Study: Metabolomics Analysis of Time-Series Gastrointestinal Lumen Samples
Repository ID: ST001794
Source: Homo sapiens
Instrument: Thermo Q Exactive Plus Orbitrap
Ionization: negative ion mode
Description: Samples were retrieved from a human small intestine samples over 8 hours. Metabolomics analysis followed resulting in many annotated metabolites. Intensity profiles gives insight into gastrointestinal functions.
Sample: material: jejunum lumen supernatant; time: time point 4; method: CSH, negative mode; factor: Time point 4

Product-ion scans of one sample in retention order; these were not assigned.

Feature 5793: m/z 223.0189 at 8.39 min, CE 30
m/z, Intensity
99.0047, 0.04
141.0153, 1.00
141.0512, 0.02

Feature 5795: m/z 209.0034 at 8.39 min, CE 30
m/z, Intensity
76.9684, 0.06
86.9658, 0.04
126.9996, 1.00
140.9827, 0.04
141.0156, 0.20
166.9819, 0.05
191.0552, 0.07

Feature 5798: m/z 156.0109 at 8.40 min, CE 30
m/z, Intensity
78.9718, 0.03
79.9794, 0.02
92.0489, 0.44
92.8843, 0.01
156.0109, 1.00

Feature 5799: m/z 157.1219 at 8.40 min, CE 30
m/z, Intensity
70.9787, 0.02
75.0072, 0.19
89.0227, 0.05
93.0522, 0.11
96.9745, 0.03
98.0354, 0.02
98.9374, 0.19
113.0958, 0.02
113.9247, 0.89
151.9823, 0.03
157.1219, 1.00

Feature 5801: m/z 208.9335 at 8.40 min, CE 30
m/z, Intensity
84.9896, 0.04
105.9476, 0.04
126.9997, 1.00
141.0155, 0.28
166.9840, 0.05
172.9574, 0.05
178.8760, 0.04
203.1662, 0.06

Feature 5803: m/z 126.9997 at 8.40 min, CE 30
m/z, Intensity
79.3162, 1.00
101.6938, 0.91
108.5938, 0.93
109.6079, 0.87

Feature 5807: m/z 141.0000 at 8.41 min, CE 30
m/z, Intensity
79.9765, 0.84
112.8969, 1.00

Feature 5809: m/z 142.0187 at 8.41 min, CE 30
m/z, Intensity
136.3811, 1.00

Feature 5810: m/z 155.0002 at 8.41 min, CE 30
m/z, Intensity
72.9913, 1.00
75.3608, 0.15
84.7012, 0.16

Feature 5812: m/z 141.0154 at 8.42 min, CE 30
m/z, Intensity
71.0852, 1.00
79.8738, 0.68
81.0637, 0.89
82.8795, 0.86
93.0266, 0.75
98.0465, 0.92
126.8743, 0.71
126.8945, 0.74
126.9054, 0.75
127.1645, 0.76

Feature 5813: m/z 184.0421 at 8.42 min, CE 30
m/z, Intensity
76.9683, 0.05
80.0310, 0.01
94.9790, 0.03
164.0166, 0.01
166.0311, 0.10
184.0421, 1.00

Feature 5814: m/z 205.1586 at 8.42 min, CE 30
m/z, Intensity
162.8914, 0.03
203.1614, 0.03
205.1585, 1.00

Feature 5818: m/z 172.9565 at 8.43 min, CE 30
m/z, Intensity
76.9683, 0.02
154.9150, 0.01
154.9458, 1.00
172.9564, 0.20

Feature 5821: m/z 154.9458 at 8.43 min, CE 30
m/z, Intensity
72.9915, 0.12
116.4246, 0.01
116.8366, 0.01
154.9458, 1.00

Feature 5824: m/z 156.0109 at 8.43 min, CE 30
m/z, Intensity
78.9715, 0.01
79.9794, 0.04
92.0490, 0.49
156.0109, 1.00

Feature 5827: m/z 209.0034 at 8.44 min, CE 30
m/z, Intensity
126.9998, 1.00
127.0369, 0.05
141.0156, 0.21
191.0558, 0.07

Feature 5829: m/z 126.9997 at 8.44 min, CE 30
m/z, Intensity
75.0143, 1.00
80.9079, 0.92
82.9257, 0.78
83.9518, 0.81
84.1151, 0.93
93.0566, 0.81
95.0873, 0.87
98.9802, 0.76
100.1035, 0.90
109.9596, 0.86
111.0994, 0.88
120.1537, 0.80
121.0121, 0.80

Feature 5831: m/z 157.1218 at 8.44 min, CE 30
m/z, Intensity
75.0071, 0.19
89.0228, 0.06
93.0523, 0.10
98.9375, 0.22
113.9247, 1.00
114.9324, 0.04
157.1220, 0.94

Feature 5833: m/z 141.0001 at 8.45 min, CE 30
m/z, Intensity
89.2712, 0.85
96.3103, 1.00
129.9166, 0.87

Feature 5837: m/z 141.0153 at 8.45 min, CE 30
m/z, Intensity
79.9415, 0.96
91.0502, 0.95
103.9209, 0.87
108.0560, 0.78
108.8627, 0.80
111.0279, 0.84
111.9060, 1.00
115.1034, 0.82
117.9968, 0.91
120.9223, 0.77
126.9102, 0.83
134.0888, 0.83

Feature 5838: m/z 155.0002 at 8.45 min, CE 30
m/z, Intensity
72.9914, 1.00
94.9787, 0.23

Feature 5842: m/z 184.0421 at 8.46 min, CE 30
m/z, Intensity
76.9683, 0.06
94.9788, 0.05
166.0314, 0.09
182.0257, 0.02
184.0420, 1.00

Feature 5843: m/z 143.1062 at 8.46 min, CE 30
m/z, Intensity
74.9012, 0.23
97.0085, 0.20
134.8754, 0.22
143.1059, 1.00

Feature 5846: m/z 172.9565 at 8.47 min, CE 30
m/z, Intensity
76.9684, 0.02
154.9458, 1.00
154.9767, 0.01
172.9564, 0.22

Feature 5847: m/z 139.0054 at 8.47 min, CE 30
m/z, Intensity
71.1867, 0.04
72.6303, 0.05
96.9585, 1.00
106.8128, 0.05
130.1110, 0.05
139.0058, 0.32

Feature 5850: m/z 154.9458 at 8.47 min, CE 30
m/z, Intensity
72.9914, 0.07
121.9476, 0.01
141.9162, 0.01
154.9459, 1.00

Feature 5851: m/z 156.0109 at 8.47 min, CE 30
m/z, Intensity
78.9718, 0.01
79.9795, 0.02
92.0490, 0.47
156.0110, 1.00

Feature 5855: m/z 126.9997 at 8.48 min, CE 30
m/z, Intensity
78.2890, 0.93
80.3881, 1.00

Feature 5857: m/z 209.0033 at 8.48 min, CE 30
m/z, Intensity
99.0051, 0.05
126.9996, 1.00
141.0153, 0.23
146.0568, 0.04
172.9561, 0.08
191.0548, 0.07
201.8717, 0.06

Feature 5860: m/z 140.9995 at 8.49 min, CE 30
m/z, Intensity
88.1216, 1.00
132.4526, 0.96

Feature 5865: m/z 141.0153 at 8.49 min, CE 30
m/z, Intensity
71.4542, 1.00
78.3515, 0.89
86.0559, 1.00
128.2449, 0.89

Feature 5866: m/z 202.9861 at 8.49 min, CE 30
m/z, Intensity
132.9805, 0.08
160.8922, 0.03
160.9753, 0.46
174.9910, 1.00
202.9859, 0.36

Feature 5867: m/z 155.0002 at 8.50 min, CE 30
m/z, Intensity
72.9914, 1.00
74.9472, 0.12
78.9037, 0.14
81.0034, 0.13
98.1095, 0.13

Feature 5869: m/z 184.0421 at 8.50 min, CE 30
m/z, Intensity
70.0813, 0.01
72.0599, 0.01
76.9685, 0.06
94.9788, 0.03
127.8840, 0.01
164.0156, 0.02
166.0311, 0.08
172.0938, 0.01
182.0260, 0.02
184.0421, 1.00

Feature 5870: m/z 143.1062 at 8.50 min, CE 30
m/z, Intensity
79.4630, 0.21
81.9381, 0.19
88.2396, 0.23
88.4028, 0.20
119.7843, 0.21
143.1067, 1.00

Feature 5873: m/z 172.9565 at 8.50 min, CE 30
m/z, Intensity
76.9683, 0.02
154.9458, 1.00
172.9565, 0.22

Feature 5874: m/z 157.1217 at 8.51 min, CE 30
m/z, Intensity
75.0074, 0.19
89.0226, 0.10
93.0520, 0.05
98.9374, 0.21
113.0956, 0.03
113.9246, 0.93
146.1412, 0.02
157.1218, 1.00

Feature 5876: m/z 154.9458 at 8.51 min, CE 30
m/z, Intensity
72.9917, 0.11
120.9296, 0.01
154.9459, 1.00

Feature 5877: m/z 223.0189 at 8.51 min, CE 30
m/z, Intensity
77.9695, 0.02
99.0050, 0.03
121.0386, 0.02
141.0153, 1.00
141.0518, 0.03

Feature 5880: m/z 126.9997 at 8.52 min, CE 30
m/z, Intensity
76.6769, 0.89
92.2018, 0.87
99.7482, 0.84
111.8704, 1.00

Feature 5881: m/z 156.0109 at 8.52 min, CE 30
m/z, Intensity
78.9718, 0.02
79.9795, 0.03
92.0490, 0.48
109.8867, 0.01
156.0109, 1.00

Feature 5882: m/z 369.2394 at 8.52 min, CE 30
m/z, Intensity
165.9643, 0.91
172.9005, 0.90
265.3031, 1.00
333.1309, 1.00

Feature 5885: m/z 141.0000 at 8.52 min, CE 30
m/z, Intensity
72.1073, 1.00
87.7515, 0.93

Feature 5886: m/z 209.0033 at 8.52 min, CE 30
m/z, Intensity
84.9894, 0.04
98.9185, 0.04
99.0047, 0.04
104.0608, 0.04
126.0516, 0.04
126.9996, 1.00
141.0154, 0.18
159.0551, 0.04
166.9821, 0.05
167.8516, 0.03
191.0554, 0.05

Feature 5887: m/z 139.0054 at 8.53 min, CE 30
m/z, Intensity
74.9401, 0.04
96.9585, 1.00
126.7576, 0.04
139.0059, 0.28

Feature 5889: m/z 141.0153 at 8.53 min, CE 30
m/z, Intensity
73.0716, 0.79
79.0895, 0.80
85.0722, 0.86
89.9895, 0.69
90.0592, 0.72
91.0520, 0.74
92.0550, 1.00
98.9542, 0.83
99.0044, 0.91
105.9005, 0.93
105.9233, 0.80
113.0154, 0.84

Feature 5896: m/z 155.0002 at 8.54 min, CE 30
m/z, Intensity
72.9916, 1.00
73.0278, 0.14
80.1858, 0.13
100.8048, 0.13
135.7099, 0.13

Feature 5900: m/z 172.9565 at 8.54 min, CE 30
m/z, Intensity
76.9685, 0.02
154.9151, 0.01
154.9458, 1.00
172.9564, 0.20

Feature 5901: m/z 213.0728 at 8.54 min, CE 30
m/z, Intensity
92.0490, 0.15
93.0523, 0.19
136.0423, 0.13
137.0451, 0.09
141.0000, 0.17
142.0033, 0.20
147.0993, 0.47
148.1116, 0.09
149.1150, 1.00
156.0109, 0.08
157.0143, 0.15

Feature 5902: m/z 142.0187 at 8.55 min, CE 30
m/z, Intensity
135.4715, 1.00

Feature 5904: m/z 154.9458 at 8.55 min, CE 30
m/z, Intensity
72.9915, 0.10
73.0278, 0.02
77.0972, 0.01
121.0454, 0.01
154.9459, 1.00

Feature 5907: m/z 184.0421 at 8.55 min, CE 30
m/z, Intensity
76.9683, 0.06
94.9792, 0.02
166.0315, 0.11
182.0265, 0.02
184.0422, 1.00

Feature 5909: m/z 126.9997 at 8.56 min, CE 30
m/z, Intensity
73.7449, 0.91
84.5666, 0.93
111.4353, 0.96
113.7754, 1.00

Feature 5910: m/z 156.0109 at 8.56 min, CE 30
m/z, Intensity
78.9716, 0.04
79.9796, 0.01
92.0490, 0.46
108.8857, 0.01
156.0110, 1.00

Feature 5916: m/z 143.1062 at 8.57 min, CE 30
m/z, Intensity
71.1395, 0.21
81.7173, 0.21
143.1064, 1.00

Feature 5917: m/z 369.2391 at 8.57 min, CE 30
m/z, Intensity
71.0161, 0.72
102.5295, 0.86
126.5890, 0.87
231.6642, 0.80
293.6313, 1.00
355.4262, 0.85

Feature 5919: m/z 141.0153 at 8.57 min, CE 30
m/z, Intensity
71.3422, 0.94
73.6341, 0.76
74.9725, 0.78
75.3339, 0.93
82.6103, 0.79
84.2655, 0.81
89.2137, 0.79
103.9508, 0.77
105.6736, 0.89
118.7680, 1.00

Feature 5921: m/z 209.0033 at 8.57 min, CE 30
m/z, Intensity
76.9687, 0.05
84.9892, 0.06
107.9054, 0.04
126.9997, 1.00
141.0157, 0.20
172.9572, 0.05
176.1460, 0.04
191.0548, 0.04

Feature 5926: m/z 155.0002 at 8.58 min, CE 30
m/z, Intensity
72.9916, 1.00
76.9569, 0.11
124.3311, 0.12
133.5199, 0.12
144.7760, 0.12

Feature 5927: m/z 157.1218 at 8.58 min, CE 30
m/z, Intensity
74.9048, 0.02
75.0070, 0.20
89.0227, 0.06
93.0522, 0.12
98.9377, 0.22
113.0962, 0.03
113.9246, 1.00
114.9325, 0.03
128.8736, 0.03
157.1219, 0.92

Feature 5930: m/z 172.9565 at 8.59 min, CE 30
m/z, Intensity
76.9684, 0.02
154.9458, 1.00
154.9765, 0.01
172.9565, 0.20

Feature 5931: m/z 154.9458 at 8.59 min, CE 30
m/z, Intensity
72.9915, 0.12
73.0279, 0.02
127.0991, 0.02
147.8873, 0.01
154.9458, 1.00

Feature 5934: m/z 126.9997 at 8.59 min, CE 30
m/z, Intensity
80.6825, 0.92
95.5929, 1.00
96.3909, 0.81
101.9225, 0.84

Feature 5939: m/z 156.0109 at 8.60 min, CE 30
m/z, Intensity
78.9715, 0.03
79.9797, 0.04
92.0490, 0.44
156.0110, 1.00

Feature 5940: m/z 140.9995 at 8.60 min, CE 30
m/z, Intensity
73.6355, 0.88
102.3630, 1.00
122.5665, 0.80

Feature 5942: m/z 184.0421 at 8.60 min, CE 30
m/z, Intensity
76.9684, 0.06
94.9788, 0.05
149.0100, 0.01
164.8042, 0.01
166.0313, 0.10
180.8125, 0.01
184.0421, 1.00

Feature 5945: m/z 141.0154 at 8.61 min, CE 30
m/z, Intensity
70.6103, 0.91
80.9100, 0.97
81.1036, 0.93
136.7165, 1.00

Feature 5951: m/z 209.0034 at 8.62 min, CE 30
m/z, Intensity
126.9998, 1.00
134.1517, 0.04
141.0158, 0.23
172.9577, 0.07
182.9856, 0.06
191.0556, 0.08

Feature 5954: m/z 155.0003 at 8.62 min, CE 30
m/z, Intensity
72.9914, 1.00
73.0283, 0.13
149.0582, 0.10

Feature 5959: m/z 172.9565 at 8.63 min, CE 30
m/z, Intensity
76.9684, 0.02
154.9161, 0.01
154.9458, 1.00
154.9837, 0.01
172.9565, 0.19

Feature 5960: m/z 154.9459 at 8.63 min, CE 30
m/z, Intensity
72.9917, 0.11
94.3803, 0.01
113.6440, 0.01
139.4331, 0.01
154.9459, 1.00

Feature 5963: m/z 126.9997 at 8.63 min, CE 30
m/z, Intensity
82.1825, 1.00
112.9870, 0.90

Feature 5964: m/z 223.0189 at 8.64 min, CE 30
m/z, Intensity
99.0049, 0.05
141.0153, 1.00
141.0515, 0.02
194.9810, 0.01

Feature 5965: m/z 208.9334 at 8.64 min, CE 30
m/z, Intensity
76.9685, 0.04
84.9901, 0.05
126.9997, 1.00
141.0158, 0.28
164.8196, 0.04
166.9827, 0.07
174.9169, 0.04
191.0548, 0.07

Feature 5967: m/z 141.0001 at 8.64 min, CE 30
m/z, Intensity
93.4415, 1.00
96.2387, 0.98
138.3333, 0.98

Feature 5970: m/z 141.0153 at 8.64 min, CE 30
m/z, Intensity
70.9490, 1.00
73.4737, 0.82
91.7784, 0.80

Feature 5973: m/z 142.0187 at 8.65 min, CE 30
m/z, Intensity
85.3451, 0.98
112.6930, 1.00

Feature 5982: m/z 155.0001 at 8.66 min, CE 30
m/z, Intensity
72.9914, 1.00
73.0276, 0.16
151.8958, 0.13

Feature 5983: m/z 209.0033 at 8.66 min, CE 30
m/z, Intensity
76.9683, 0.05
126.9997, 1.00
127.0358, 0.05
141.0155, 0.23
166.9822, 0.05
191.0551, 0.04
203.1531, 0.05

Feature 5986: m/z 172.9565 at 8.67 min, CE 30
m/z, Intensity
76.9683, 0.02
154.9148, 0.01
154.9458, 1.00
172.9565, 0.21

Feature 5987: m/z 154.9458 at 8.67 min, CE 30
m/z, Intensity
72.9915, 0.11
73.0279, 0.02
94.9787, 0.01
154.9459, 1.00

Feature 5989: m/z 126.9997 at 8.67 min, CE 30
m/z, Intensity
71.6437, 1.00
83.6594, 0.80

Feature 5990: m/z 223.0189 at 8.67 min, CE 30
m/z, Intensity
76.1058, 0.01
87.9676, 0.01
97.9472, 0.01
99.0044, 0.05
101.8893, 0.01
141.0154, 1.00
141.0512, 0.02
157.9851, 0.01
177.8772, 0.01
191.8311, 0.01

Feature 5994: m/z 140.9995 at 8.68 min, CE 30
m/z, Intensity
93.5272, 1.00
109.7411, 1.00

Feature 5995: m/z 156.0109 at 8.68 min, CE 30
m/z, Intensity
78.9717, 0.03
79.9797, 0.04
92.0490, 0.44
156.0109, 1.00

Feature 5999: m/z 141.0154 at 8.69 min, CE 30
m/z, Intensity
70.4850, 0.70
79.0631, 0.71
85.5868, 0.72
141.0174, 1.00

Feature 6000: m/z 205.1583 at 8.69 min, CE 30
m/z, Intensity
90.1085, 0.01
162.8922, 0.03
205.1585, 1.00

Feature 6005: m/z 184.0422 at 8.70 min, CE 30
m/z, Intensity
76.9683, 0.05
76.9736, 0.01
94.9790, 0.02
101.8920, 0.01
146.0636, 0.01
166.0319, 0.10
182.0267, 0.02
184.0421, 1.00

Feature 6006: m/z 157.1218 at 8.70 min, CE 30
m/z, Intensity
75.0071, 0.17
89.0229, 0.09
93.0523, 0.11
98.9376, 0.23
113.0961, 0.04
113.9246, 0.89
115.0749, 0.02
137.9803, 0.03
139.0747, 0.02
157.1219, 1.00

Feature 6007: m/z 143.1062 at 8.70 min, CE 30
m/z, Intensity
70.2934, 0.19
100.3810, 0.19
129.0768, 0.21
143.1063, 1.00

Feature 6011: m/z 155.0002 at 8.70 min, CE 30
m/z, Intensity
71.4523, 0.14
72.9915, 1.00
73.0276, 0.18
83.1563, 0.13
113.1992, 0.13
